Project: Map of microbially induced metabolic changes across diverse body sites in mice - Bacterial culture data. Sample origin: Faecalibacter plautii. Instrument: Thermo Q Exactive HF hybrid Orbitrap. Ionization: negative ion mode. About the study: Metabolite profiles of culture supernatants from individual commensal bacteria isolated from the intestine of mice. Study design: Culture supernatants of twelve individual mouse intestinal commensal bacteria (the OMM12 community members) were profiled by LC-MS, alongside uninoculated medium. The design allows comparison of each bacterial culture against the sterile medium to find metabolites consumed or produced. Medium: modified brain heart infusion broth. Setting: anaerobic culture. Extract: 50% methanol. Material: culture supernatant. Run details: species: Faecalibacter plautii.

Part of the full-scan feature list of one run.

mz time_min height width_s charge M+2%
732.857 6.39 2.3e4 8 - -
376.946 6.39 1.7e4 25 - -
409.309 6.39 1.4e4 16 - -
512.920 6.39 1.3e4 23 - -
464.876 6.39 1.3e4 23 - -
341.030 6.39 1.1e4 6 - -
486.867 6.40 2.7e4 22 - -
690.876 6.40 2.5e4 5 - -
602.052 6.40 2.0e4 23 - -
594.840 6.40 1.8e4 12 - -
714.836 6.40 1.5e4 7 - -
491.931 6.40 1.5e4 14 - -
662.827 6.40 1.1e4 4 - -
688.830 6.41 9.5e4 19 1 -
265.936 6.41 4.0e4 24 - -
698.863 6.41 3.0e4 7 - -
682.812 6.41 2.5e4 17 - -
551.281 6.41 2.0e4 7 - -
725.873 6.41 1.9e4 9 - -
621.846 6.41 1.8e4 19 - -
632.921 6.41 1.3e4 13 - -
505.262 6.41 1.2e4 20 - -
435.892 6.41 1.1e4 14 - -
470.893 6.42 6.4e4 19 - -
159.869 6.42 4.1e4 2 - -
129.962 6.42 2.7e4 18 - -
249.032 6.42 2.3e4 19 - -
181.018 6.42 1.9e4 19 - -
249.804 6.42 1.8e4 25 - -
437.163 6.42 1.5e4 5 - -
444.889 6.42 1.3e4 15 - -
624.034 6.42 1.3e4 19 - -
369.176 6.43 4.5e4 6 1 -
614.824 6.43 3.4e4 24 - -
704.804 6.43 2.0e4 21 - -
229.118 6.43 1.5e4 6 - -
112.665 6.43 1.4e4 7 - -
398.885 6.43 1.4e4 18 - -
113.307 6.43 1.4e4 7 - -
348.118 6.43 1.3e4 4 - -
